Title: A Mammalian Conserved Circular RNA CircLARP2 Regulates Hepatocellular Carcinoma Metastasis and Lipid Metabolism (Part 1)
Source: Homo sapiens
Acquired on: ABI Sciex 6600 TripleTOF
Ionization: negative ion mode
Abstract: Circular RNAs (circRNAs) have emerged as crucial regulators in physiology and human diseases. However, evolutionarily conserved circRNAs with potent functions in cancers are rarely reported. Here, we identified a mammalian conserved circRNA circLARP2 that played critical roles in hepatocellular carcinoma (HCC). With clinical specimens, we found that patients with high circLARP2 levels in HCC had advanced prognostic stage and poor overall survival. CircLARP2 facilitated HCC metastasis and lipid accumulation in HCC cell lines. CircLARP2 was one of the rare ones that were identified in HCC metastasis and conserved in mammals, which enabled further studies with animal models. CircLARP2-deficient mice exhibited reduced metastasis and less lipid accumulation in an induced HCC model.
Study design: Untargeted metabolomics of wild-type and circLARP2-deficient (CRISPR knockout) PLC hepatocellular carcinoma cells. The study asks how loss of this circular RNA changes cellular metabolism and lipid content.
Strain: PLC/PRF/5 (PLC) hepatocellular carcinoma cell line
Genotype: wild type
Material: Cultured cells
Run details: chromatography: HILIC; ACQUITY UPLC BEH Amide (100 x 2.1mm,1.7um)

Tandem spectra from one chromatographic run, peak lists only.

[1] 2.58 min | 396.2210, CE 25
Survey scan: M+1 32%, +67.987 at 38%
strong (>30%): 396.2230 328.2339 191.9469 174.9564 100.9675
medium (5-30%): 215.8256 192.9291 146.9241

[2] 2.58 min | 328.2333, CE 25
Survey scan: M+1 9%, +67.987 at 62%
strong (>30%): 191.9465 174.9562
medium (5-30%): 282.8602 260.0450 241.0506 197.0610 146.9608 146.9229 90.9328

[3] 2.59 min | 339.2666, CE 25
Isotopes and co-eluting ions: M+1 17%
strong (>30%): 339.2679
medium (5-30%): 301.9081 295.2762 288.9045 213.7826 170.1017 112.9846
weak (<5%): 270.8915

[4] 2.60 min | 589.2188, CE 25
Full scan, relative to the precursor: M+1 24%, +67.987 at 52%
strong (>30%): 543.1458 453.2419 407.2425 385.2544 351.2678 316.8899 303.9410 248.9606 216.1252 112.9849

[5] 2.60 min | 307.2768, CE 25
strong (>30%): 307.2766 102.9561
medium (5-30%): 278.9435 260.9335 238.8801 214.9265 176.9593 174.9555 112.9848 111.0557

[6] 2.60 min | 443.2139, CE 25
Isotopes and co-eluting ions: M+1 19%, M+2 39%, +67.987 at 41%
strong (>30%): 443.2146 407.2364 351.2658 307.2757 214.0766 102.9562
medium (5-30%): 385.2562 306.8620 301.9055 192.9277

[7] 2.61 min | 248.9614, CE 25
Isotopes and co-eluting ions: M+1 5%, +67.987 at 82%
strong (>30%): 112.9849
medium (5-30%): 180.9234 180.9120
weak (<5%): 220.9129 198.9220 180.9734 154.9738 136.9102

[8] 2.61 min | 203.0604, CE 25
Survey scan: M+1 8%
strong (>30%): 161.0130
medium (5-30%): 203.0605 156.9991 118.9656 114.9379
weak (<5%): 175.0658 158.9976 156.9556 146.9615 115.9204

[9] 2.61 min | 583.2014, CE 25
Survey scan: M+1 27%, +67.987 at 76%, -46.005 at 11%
strong (>30%): 515.2126 469.2063 423.2195 242.9441 174.9559
medium (5-30%): 491.1870 378.8601 310.9337 310.8719 301.9003

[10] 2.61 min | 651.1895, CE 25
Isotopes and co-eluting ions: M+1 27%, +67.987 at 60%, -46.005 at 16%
strong (>30%): 515.2126 469.2087 423.2220 242.9435 213.7975 174.9554
medium (5-30%): 583.2029 537.1940 432.1525 275.2579

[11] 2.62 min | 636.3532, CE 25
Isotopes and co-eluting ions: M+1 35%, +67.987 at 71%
strong (>30%): 112.9849
medium (5-30%): 214.3239 214.1319 174.9559 124.6408 98.3005 84.7622

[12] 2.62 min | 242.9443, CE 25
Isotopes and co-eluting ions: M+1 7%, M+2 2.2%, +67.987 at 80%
strong (>30%): 174.9559
medium (5-30%): 146.9608
weak (<5%): 148.9563

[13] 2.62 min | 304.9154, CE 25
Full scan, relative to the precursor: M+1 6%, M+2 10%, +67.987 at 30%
strong (>30%): 174.9559
medium (5-30%): 146.9608
weak (<5%): 304.9151 276.9195 248.9252

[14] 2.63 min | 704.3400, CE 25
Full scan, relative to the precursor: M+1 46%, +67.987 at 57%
strong (>30%): 112.9849
medium (5-30%): 367.8884 301.9121 296.1272 284.3114 251.3124 180.9721

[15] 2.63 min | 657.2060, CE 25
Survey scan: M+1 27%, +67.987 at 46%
strong (>30%): 539.4258 453.2447 385.2544 351.2690 301.9553 255.1148 112.9848
medium (5-30%): 543.1540 342.2226 174.9569

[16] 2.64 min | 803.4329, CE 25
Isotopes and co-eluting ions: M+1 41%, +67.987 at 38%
strong (>30%): 657.4669 462.4429 419.0013 129.9575
medium (5-30%): 550.9525 114.8514

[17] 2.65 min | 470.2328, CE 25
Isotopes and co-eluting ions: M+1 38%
strong (>30%): 470.2321 424.2244 352.2749 351.2662 334.9426 320.8390 174.9544 129.9754 116.9725 76.9092

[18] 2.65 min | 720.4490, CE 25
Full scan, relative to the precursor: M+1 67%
strong (>30%): 660.4334 171.1026 112.9849
medium (5-30%): 688.0148 619.2005 503.0201 281.2499 277.8328 210.1740

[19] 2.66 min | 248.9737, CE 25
strong (>30%): 248.9741 112.9850
medium (5-30%): 180.9238 180.9122
weak (<5%): 220.9133 198.9230 180.9730 154.9732 136.9318 136.9093

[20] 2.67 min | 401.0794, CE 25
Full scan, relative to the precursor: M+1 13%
strong (>30%): 357.0887 331.1094 313.1000 112.9849
medium (5-30%): 264.9386 249.0161 248.9073 180.9730 121.0903 104.8966

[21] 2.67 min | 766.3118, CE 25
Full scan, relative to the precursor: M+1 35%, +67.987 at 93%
strong (>30%): 174.9562
medium (5-30%): 421.6687 245.7606 242.9440 227.2751 112.9847 110.9103

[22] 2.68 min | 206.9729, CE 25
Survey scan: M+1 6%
strong (>30%): 206.9730 162.9826
medium (5-30%): 118.9924

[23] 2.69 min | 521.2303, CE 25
strong (>30%): 385.2559 351.2675 316.8912 248.9616 112.9848
medium (5-30%): 453.2408 407.2384 338.8810 248.9009 180.9735

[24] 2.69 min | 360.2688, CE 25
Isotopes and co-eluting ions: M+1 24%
strong (>30%): 224.9396 213.7629 170.1053 157.0120 89.0248

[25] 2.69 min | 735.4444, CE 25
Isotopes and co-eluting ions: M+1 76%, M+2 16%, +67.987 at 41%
strong (>30%): 657.4673 539.4199 255.1138
medium (5-30%): 620.3831 294.0658 223.2831 214.1612 174.9551 158.0282 114.0380

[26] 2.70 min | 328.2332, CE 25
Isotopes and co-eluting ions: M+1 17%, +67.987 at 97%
strong (>30%): 241.0522 215.0352 191.9464 174.9553 146.9230
medium (5-30%): 328.2298 240.0675 197.0611 192.9292 90.9328

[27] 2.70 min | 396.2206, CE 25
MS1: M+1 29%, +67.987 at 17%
strong (>30%): 396.2195 328.2337 191.9469 174.9560 100.9669
medium (5-30%): 380.2650 259.9309 192.9285

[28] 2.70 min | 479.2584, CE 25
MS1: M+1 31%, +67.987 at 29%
strong (>30%): 411.2702 377.2818 333.2927 274.9052
medium (5-30%): 433.2519 411.3618 365.2834 342.8918 279.2543 174.9556

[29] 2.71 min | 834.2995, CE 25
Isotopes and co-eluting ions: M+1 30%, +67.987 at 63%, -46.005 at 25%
strong (>30%): 242.9447 174.9561
medium (5-30%): 725.2334 129.9432 111.8669 106.8743

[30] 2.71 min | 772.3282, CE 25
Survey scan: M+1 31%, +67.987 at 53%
strong (>30%): 112.9849
medium (5-30%): 236.8509 180.9730 159.7194 156.5583 149.6309 78.6027

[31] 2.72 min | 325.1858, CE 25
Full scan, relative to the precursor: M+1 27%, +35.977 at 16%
strong (>30%): 325.1849
medium (5-30%): 189.0083 174.9562
weak (<5%): 216.0546 188.9494 144.9590 144.9427 144.9031 108.9230 104.9526

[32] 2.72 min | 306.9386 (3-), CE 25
strong (>30%): 278.9440 260.9330 174.9559 102.9561
medium (5-30%): 238.8769 214.9264 214.1602 176.9627 170.9442 112.9851

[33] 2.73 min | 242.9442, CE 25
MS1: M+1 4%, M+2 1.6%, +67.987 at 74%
strong (>30%): 174.9559
medium (5-30%): 146.9608

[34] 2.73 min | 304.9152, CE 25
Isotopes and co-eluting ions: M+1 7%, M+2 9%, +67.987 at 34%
strong (>30%): 174.9560
medium (5-30%): 146.9608
weak (<5%): 304.9151 276.9202 248.9245

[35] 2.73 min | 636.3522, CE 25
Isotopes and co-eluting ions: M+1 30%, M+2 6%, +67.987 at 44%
strong (>30%): 112.9849
medium (5-30%): 304.9150
weak (<5%): 478.1090 434.9497 432.8881

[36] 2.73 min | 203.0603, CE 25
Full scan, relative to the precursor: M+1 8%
strong (>30%): 161.0130
medium (5-30%): 203.0604 156.9990 118.9657 114.9380
weak (<5%): 184.9503 175.0657 158.9973 146.9604 115.9204

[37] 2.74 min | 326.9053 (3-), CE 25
strong (>30%): 283.2447 190.9281 174.9561 146.9383
medium (5-30%): 308.8905 258.9224 229.1967 214.0145 102.9481
weak (<5%): 146.9600

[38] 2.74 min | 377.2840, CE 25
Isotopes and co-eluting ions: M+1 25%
strong (>30%): 377.2834 333.2925
medium (5-30%): 276.2710 240.9306 218.1223 178.9497 174.9570 111.0558 104.9532
weak (<5%): 240.9651

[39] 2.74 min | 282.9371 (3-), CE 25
strong (>30%): 146.9608
medium (5-30%): 579.0800 518.4952 420.5142 254.9125 254.8815 236.9303 214.9490 174.9562 152.9783

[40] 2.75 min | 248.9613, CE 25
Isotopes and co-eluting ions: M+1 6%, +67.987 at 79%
strong (>30%): 112.9849
medium (5-30%): 180.9232 180.9119
weak (<5%): 198.9224 180.9723 136.9319 136.9091

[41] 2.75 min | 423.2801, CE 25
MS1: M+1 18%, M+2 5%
strong (>30%): 423.2804
medium (5-30%): 218.9825
weak (<5%): 218.9500 174.9562 156.1373 96.9594

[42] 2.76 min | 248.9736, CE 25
strong (>30%): 248.9741 112.9850
medium (5-30%): 180.9229 180.9118
weak (<5%): 198.9237 180.9722 136.9317 136.9092

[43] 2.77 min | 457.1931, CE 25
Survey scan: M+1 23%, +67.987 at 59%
strong (>30%): 457.1929 174.9560
medium (5-30%): 304.9148 213.8521 160.9772
weak (<5%): 320.8899 276.8991 252.9133 146.9603 118.9656

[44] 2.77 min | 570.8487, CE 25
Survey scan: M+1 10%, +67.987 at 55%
strong (>30%): 434.8761 304.9149 174.9563
medium (5-30%): 288.9360 284.2683 214.2738 211.1385 77.1057
weak (<5%): 328.0598 305.7924

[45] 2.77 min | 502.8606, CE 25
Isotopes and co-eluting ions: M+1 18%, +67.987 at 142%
strong (>30%): 304.9149 174.9561
medium (5-30%): 434.8724 366.8999 301.9073 236.9384

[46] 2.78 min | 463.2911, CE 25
strong (>30%): 463.2897 174.9565
medium (5-30%): 395.2215 242.9444 190.9282 112.9849 96.9594
weak (<5%): 283.2427 154.1895 146.9384

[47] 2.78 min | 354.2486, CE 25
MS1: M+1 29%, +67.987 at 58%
strong (>30%): 218.9826
medium (5-30%): 269.1920 218.9500 174.9563

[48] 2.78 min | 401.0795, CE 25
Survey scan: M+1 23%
strong (>30%): 357.0890 331.1096 313.0989 112.9850
medium (5-30%): 333.0050 264.9388 264.8756 248.9084 180.9734 174.9564

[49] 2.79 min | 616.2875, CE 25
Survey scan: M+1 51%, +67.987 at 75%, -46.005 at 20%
strong (>30%): 480.3119 283.2653
medium (5-30%): 548.2924 502.2893 391.1779 359.0432 344.8944 344.8278 196.0376 112.9851

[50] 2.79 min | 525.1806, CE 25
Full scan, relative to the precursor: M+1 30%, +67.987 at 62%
strong (>30%): 457.1928 174.9560
medium (5-30%): 438.1210 417.1800 362.9075 320.8896 304.9142 252.9164 146.9615

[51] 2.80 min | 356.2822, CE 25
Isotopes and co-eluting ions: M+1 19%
strong (>30%): 288.9361 174.9566 158.9783 112.9852
medium (5-30%): 219.9855 127.0701 79.9275

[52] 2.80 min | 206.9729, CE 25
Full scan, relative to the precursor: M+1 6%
strong (>30%): 206.9730 162.9826
medium (5-30%): 118.9924

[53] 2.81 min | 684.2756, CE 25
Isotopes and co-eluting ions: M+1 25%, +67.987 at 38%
strong (>30%): 480.3127 283.2651
medium (5-30%): 548.2974 505.0659 434.8697 357.3444 196.0368 174.9556 112.9851

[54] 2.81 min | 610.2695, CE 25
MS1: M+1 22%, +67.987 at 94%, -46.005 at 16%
strong (>30%): 564.2645 298.0025
medium (5-30%): 406.8655 338.8781 279.9907 244.8436 217.9045 196.0378 115.9002 84.1087

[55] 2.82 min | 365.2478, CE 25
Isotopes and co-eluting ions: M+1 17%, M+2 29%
strong (>30%): 297.1528 241.9067 235.9249 215.2510 215.2316 174.9558 166.9248 160.9762

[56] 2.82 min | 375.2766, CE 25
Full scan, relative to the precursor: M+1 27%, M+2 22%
strong (>30%): 359.1564 291.0926 215.0341 102.9561
medium (5-30%): 302.2231 238.8773 176.9610 174.9559 112.9852 100.0784

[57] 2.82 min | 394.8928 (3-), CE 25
strong (>30%): 327.2352 242.9446 190.9285 174.9560 146.9386
medium (5-30%): 368.9944 283.2442 258.9201 214.8417 112.9853

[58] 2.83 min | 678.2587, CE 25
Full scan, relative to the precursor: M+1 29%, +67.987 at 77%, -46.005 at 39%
strong (>30%): 564.2645 325.9984
medium (5-30%): 632.2473 413.2258 304.9363 298.0024 196.0386 174.9557 171.1025 112.9854

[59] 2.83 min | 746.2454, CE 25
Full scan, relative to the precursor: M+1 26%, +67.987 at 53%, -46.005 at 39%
strong (>30%): 564.2614 325.9996 304.9372 174.9561 112.9850
medium (5-30%): 711.0375 632.2549 372.9293 365.1996 248.8339

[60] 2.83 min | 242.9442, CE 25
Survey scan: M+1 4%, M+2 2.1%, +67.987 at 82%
strong (>30%): 174.9560
medium (5-30%): 146.9608
